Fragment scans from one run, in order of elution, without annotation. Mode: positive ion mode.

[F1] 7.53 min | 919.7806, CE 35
919.785; 100 | 187.108; 17 | 129.102; 7
917.356; 5 | 917.211; 5 | 889.200; 4
215.103; 4 | 178.292; 3 | 917.499; 3
904.921; 3

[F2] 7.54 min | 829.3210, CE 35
827.569; 100 | 817.316; 86 | 817.065; 85
129.102; 79 | 817.190; 77 | 827.821; 69
817.440; 67 | 178.289; 62 | 827.446; 60
827.695; 57

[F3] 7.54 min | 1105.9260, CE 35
1105.924; 100 | 129.102; 6 | 1088.749; 4
1088.583; 4 | 1103.251; 4 | 1103.088; 3
1103.422; 3 | 1102.922; 3 | 1088.253; 3
1098.590; 3

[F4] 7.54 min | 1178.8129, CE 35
274.092; 100 | 204.086; 40 | 292.103; 36
1122.045; 33 | 1178.815; 32 | 186.076; 29
1121.920; 26 | 1097.594; 25 | 1122.171; 25
1121.795; 24

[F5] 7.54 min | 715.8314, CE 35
715.830; 100 | 187.107; 23 | 178.285; 11
129.102; 7 | 120.080; 5 | 178.295; 4
215.102; 3 | 710.825; 3 | 714.054; 3
710.943; 3

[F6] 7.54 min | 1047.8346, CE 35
274.092; 100 | 204.086; 44 | 292.103; 35
186.076; 30 | 126.055; 22 | 217.082; 19
161.092; 17 | 138.055; 16 | 997.263; 15
144.065; 15

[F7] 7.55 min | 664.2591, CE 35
664.260; 100 | 662.358; 14 | 653.955; 12
654.055; 11 | 662.260; 10 | 178.288; 9
653.856; 8 | 662.560; 8 | 653.653; 7
653.753; 7

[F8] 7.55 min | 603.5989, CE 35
603.598; 100 | 594.593; 10 | 594.503; 8
594.684; 6 | 129.102; 6 | 120.080; 6
599.778; 6 | 600.504; 6 | 149.609; 5
149.619; 4

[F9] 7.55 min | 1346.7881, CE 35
1346.783; 100 | 274.092; 62 | 1305.201; 35
1305.056; 33 | 1305.488; 29 | 1097.593; 28
204.086; 27 | 1282.196; 26 | 1305.343; 24
1282.050; 24

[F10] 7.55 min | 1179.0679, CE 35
274.092; 100 | 204.086; 42 | 1122.046; 34
292.103; 34 | 1121.920; 31 | 186.076; 31
1121.792; 30 | 1097.594; 28 | 1142.303; 26
1142.175; 25

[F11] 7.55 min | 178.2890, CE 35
55.934; 100 | 43.018; 90 | 91.054; 78
68.942; 51 | 88.021; 43 | 63.942; 40
107.073; 30 | 105.070; 26 | 109.969; 26
44.989; 25

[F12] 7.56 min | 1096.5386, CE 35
1096.533; 100 | 217.081; 11 | 161.091; 10
1085.404; 9 | 1085.150; 9 | 1085.279; 8
1085.528; 8 | 1085.655; 8 | 189.086; 7
1076.397; 6

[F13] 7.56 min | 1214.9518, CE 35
274.092; 100 | 1214.950; 34 | 292.103; 34
1178.439; 25 | 204.087; 24 | 1178.689; 23
1178.566; 22 | 1097.594; 18 | 186.076; 17
126.055; 17

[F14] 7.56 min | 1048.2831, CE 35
274.092; 100 | 204.086; 47 | 292.103; 35
178.285; 32 | 186.076; 28 | 997.485; 24
126.054; 22 | 997.710; 22 | 217.082; 20
161.092; 19

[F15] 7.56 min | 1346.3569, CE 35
274.092; 100 | 1305.056; 79 | 1305.201; 75
1346.350; 70 | 1304.910; 57 | 1097.593; 51
204.086; 45 | 1305.347; 42 | 1282.050; 39
186.076; 37

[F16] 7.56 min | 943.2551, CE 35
274.092; 100 | 204.086; 46 | 178.291; 33
292.103; 30 | 186.076; 30 | 161.092; 21
217.081; 20 | 126.054; 18 | 189.087; 14
275.095; 14

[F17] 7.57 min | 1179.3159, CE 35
274.092; 100 | 1122.046; 39 | 292.102; 36
204.086; 36 | 1142.302; 33 | 1121.919; 29
186.076; 24 | 1122.423; 24 | 1122.174; 24
1097.593; 23

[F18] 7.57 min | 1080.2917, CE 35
274.091; 100 | 292.102; 33 | 204.086; 22
126.054; 16 | 178.289; 14 | 186.076; 13
275.095; 12 | 217.081; 11 | 167.033; 10
1080.290; 10

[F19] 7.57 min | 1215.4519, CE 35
274.092; 100 | 292.103; 31 | 1178.562; 23
204.086; 22 | 1178.687; 21 | 1097.593; 20
1178.939; 19 | 1215.453; 17 | 1178.814; 17
126.055; 17

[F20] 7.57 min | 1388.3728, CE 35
1388.368; 100 | 274.092; 86 | 1346.785; 68
1346.641; 53 | 1346.930; 51 | 1347.073; 47
1346.495; 35 | 1097.593; 33 | 292.103; 30
204.086; 29

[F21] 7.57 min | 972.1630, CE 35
274.092; 100 | 292.102; 34 | 204.086; 24
126.055; 14 | 186.076; 13 | 217.081; 13
275.095; 12 | 161.092; 12 | 167.033; 10
121.028; 8

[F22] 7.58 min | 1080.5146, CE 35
274.092; 100 | 292.103; 31 | 204.086; 27
275.095; 15 | 126.055; 14 | 186.076; 14
217.081; 13 | 161.092; 12 | 178.293; 12
167.033; 12

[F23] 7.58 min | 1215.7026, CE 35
274.092; 100 | 292.103; 32 | 1178.815; 26
204.086; 26 | 1178.563; 20 | 275.095; 18
1097.595; 17 | 126.054; 17 | 1178.943; 15
186.076; 14

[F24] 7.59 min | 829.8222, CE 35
829.820; 100 | 816.939; 6 | 827.569; 6
129.102; 5 | 817.065; 4 | 827.695; 4
827.816; 4 | 178.293; 4 | 827.942; 3
827.322; 3

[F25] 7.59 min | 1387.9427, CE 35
274.092; 100 | 1346.789; 86 | 1346.642; 68
1346.933; 65 | 1346.497; 51 | 1387.933; 48
1097.594; 39 | 292.103; 35 | 178.288; 32
204.086; 30

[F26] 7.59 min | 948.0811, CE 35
948.079; 100 | 129.102; 10 | 178.287; 9
933.642; 8 | 933.929; 8 | 945.363; 7
945.504; 7 | 933.217; 6 | 933.789; 6
933.357; 6

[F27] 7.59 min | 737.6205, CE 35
737.619; 100 | 178.287; 8 | 726.280; 7
735.952; 6 | 735.617; 5 | 726.727; 5
129.102; 4 | 726.503; 4 | 726.391; 3
726.614; 3

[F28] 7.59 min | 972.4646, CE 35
274.092; 100 | 292.103; 35 | 204.086; 29
186.076; 17 | 217.082; 17 | 126.054; 16
178.288; 15 | 161.092; 12 | 275.095; 10
138.055; 10

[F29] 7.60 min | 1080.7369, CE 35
274.092; 100 | 178.288; 58 | 292.102; 30
204.086; 21 | 186.076; 14 | 217.082; 13
275.095; 12 | 167.033; 11 | 126.054; 11
1047.835; 10

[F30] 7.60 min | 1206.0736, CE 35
274.092; 100 | 204.086; 30 | 292.102; 28
178.290; 27 | 1169.935; 27 | 1026.559; 25
1169.557; 24 | 1169.683; 21 | 186.076; 19
1169.306; 18

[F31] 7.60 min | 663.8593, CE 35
663.860; 100 | 178.290; 18 | 662.260; 10
654.058; 7 | 653.956; 7 | 653.855; 6
129.102; 6 | 662.160; 6 | 120.080; 4
659.560; 4

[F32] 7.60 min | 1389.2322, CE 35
274.091; 100 | 178.289; 75 | 1347.069; 72
1346.923; 71 | 1347.216; 58 | 1347.356; 50
204.086; 38 | 1347.505; 36 | 1097.588; 32
292.102; 31

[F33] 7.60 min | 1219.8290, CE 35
178.290; 100 | 274.091; 76 | 1219.820; 67
1183.684; 47 | 1183.436; 37 | 292.102; 35
1183.308; 35 | 1183.809; 31 | 1207.618; 23
1147.165; 21

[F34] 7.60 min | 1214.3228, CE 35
274.091; 100 | 149.615; 37 | 1178.311; 36
292.102; 34 | 1178.437; 30 | 149.625; 25
149.605; 25 | 204.086; 24 | 1178.566; 24
1097.593; 23

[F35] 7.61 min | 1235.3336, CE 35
274.091; 100 | 1235.332; 67 | 292.102; 44
204.086; 41 | 1198.943; 35 | 1199.193; 31
1198.817; 26 | 1097.593; 21 | 1198.564; 21
1198.693; 20

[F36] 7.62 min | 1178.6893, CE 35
274.092; 100 | 204.086; 37 | 292.103; 36
1178.688; 34 | 1142.304; 31 | 1097.595; 28
1122.172; 28 | 1122.050; 27 | 1121.921; 26
186.076; 25

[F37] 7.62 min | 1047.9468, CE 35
274.091; 100 | 204.086; 51 | 292.102; 37
186.076; 27 | 126.054; 26 | 997.596; 22
1047.943; 21 | 997.370; 20 | 138.054; 18
1015.379; 18

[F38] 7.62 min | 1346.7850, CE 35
1346.784; 100 | 274.092; 65 | 1305.059; 41
204.086; 37 | 1305.346; 32 | 1305.202; 31
1097.594; 29 | 1281.907; 28 | 186.076; 25
1282.197; 21

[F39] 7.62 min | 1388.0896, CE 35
274.092; 100 | 1346.787; 82 | 1346.643; 76
1346.932; 74 | 1388.079; 69 | 1346.498; 56
1347.079; 49 | 1097.594; 45 | 204.086; 37
292.102; 35

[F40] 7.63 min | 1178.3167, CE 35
274.092; 100 | 204.086; 40 | 292.103; 31
1121.922; 30 | 186.076; 28 | 1122.048; 27
1142.179; 26 | 1121.798; 25 | 126.055; 24
1097.595; 20

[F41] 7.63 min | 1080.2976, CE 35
274.091; 100 | 292.102; 32 | 204.086; 24
149.612; 23 | 149.622; 18 | 1080.284; 17
149.602; 16 | 186.076; 14 | 275.095; 13
217.081; 12

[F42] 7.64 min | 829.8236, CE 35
829.820; 100 | 827.570; 7 | 817.064; 6
129.102; 5 | 817.315; 5 | 827.693; 5
817.189; 4 | 827.441; 4 | 816.940; 3
827.319; 3

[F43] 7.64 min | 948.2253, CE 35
948.222; 100 | 933.502; 8 | 129.102; 8
933.931; 7 | 945.793; 6 | 933.359; 6
933.644; 5 | 314.134; 4 | 941.932; 4
946.086; 4

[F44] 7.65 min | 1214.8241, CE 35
274.092; 100 | 1178.566; 46 | 1214.823; 44
1178.693; 33 | 292.103; 33 | 1178.438; 30
204.086; 27 | 1178.943; 23 | 1178.314; 20
1097.594; 19

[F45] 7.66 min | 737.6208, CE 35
737.619; 100 | 726.392; 7 | 726.504; 7
735.951; 6 | 735.839; 5 | 735.729; 5
735.618; 5 | 129.102; 4 | 726.615; 4
726.282; 3

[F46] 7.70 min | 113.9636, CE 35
71.029; 100 | 80.034; 16 | 42.034; 13
62.024; 10 | 40.987; 9 | 82.013; 7
58.998; 6 | 44.049; 5 | 41.038; 4
68.049; 4

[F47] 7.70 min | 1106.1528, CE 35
1106.149; 100 | 416.214; 35 | 248.124; 15
185.165; 13 | 120.081; 13 | 1103.579; 11
1103.290; 11 | 1103.721; 11 | 1103.435; 11
147.076; 11

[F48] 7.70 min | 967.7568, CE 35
416.214; 100 | 967.757; 76 | 185.165; 60
965.630; 57 | 965.881; 50 | 120.080; 48
248.124; 41 | 965.757; 41 | 136.075; 40
147.076; 40

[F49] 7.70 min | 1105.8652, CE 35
1105.866; 100 | 416.214; 34 | 248.124; 15
1103.293; 14 | 185.164; 13 | 147.076; 12
120.080; 11 | 1103.720; 11 | 1103.867; 10
1103.578; 9

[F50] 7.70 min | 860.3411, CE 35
858.451; 100 | 416.213; 84 | 858.228; 78
120.080; 72 | 860.342; 71 | 185.164; 69
858.339; 67 | 858.560; 60 | 858.671; 55
147.076; 48

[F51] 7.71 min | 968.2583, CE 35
416.213; 100 | 120.080; 54 | 185.164; 54
965.631; 52 | 968.256; 49 | 147.076; 42
136.075; 40 | 965.883; 39 | 965.755; 35
248.123; 34

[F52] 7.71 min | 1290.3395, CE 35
1290.341; 100 | 416.213; 18 | 248.124; 8
178.284; 6 | 185.164; 5 | 398.202; 5
178.294; 4 | 1287.154; 4 | 270.144; 4
120.080; 4

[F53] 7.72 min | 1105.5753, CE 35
416.213; 100 | 1105.575; 91 | 178.292; 42
1103.432; 42 | 1103.287; 41 | 1103.579; 40
248.123; 34 | 185.164; 33 | 120.080; 33
136.075; 33

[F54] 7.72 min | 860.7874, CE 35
416.213; 100 | 185.164; 81 | 120.080; 81
858.450; 79 | 858.675; 73 | 858.784; 68
136.075; 63 | 858.560; 58 | 858.226; 57
248.123; 47

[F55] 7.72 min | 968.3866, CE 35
416.213; 100 | 185.164; 64 | 965.756; 61
965.506; 53 | 120.080; 50 | 968.383; 49
136.075; 47 | 965.634; 47 | 248.123; 46
966.008; 46

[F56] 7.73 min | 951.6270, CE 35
288.155; 100 | 949.623; 67 | 185.164; 66
120.080; 58 | 178.292; 48 | 136.075; 44
949.494; 42 | 949.374; 41 | 949.750; 40
213.159; 35

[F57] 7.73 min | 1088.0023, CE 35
1087.999; 100 | 178.286; 60 | 288.155; 29
120.080; 18 | 1084.851; 16 | 185.164; 15
1085.290; 13 | 1086.325; 13 | 1070.705; 12
1085.139; 12

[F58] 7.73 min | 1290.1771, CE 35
1290.175; 100 | 416.213; 17 | 248.123; 7
185.164; 4 | 120.080; 4 | 398.203; 4
149.612; 3 | 270.145; 3 | 417.217; 3
216.097; 3

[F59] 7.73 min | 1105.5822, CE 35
416.213; 100 | 1105.577; 84 | 178.286; 84
248.123; 34 | 1103.436; 32 | 1103.290; 29
120.080; 28 | 1103.578; 24 | 147.076; 23
702.339; 23

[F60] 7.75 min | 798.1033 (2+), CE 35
178.288; 100 | 129.102; 29 | 912.266; 17
841.757; 17 | 943.482; 16 | 120.080; 16
854.072; 16 | 857.697; 15 | 879.705; 15
836.975; 15

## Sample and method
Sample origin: Homo sapiens
Acquired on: Thermo Orbitrap Fusion Lumos Tribrid
Clinical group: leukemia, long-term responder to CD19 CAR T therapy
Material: bone marrow serum
Time: day 28 after CAR T infusion
Method: reversed-phase positive
Treatment: CD19 CAR T cell therapy
Run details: outcome: Long-term responders
Project: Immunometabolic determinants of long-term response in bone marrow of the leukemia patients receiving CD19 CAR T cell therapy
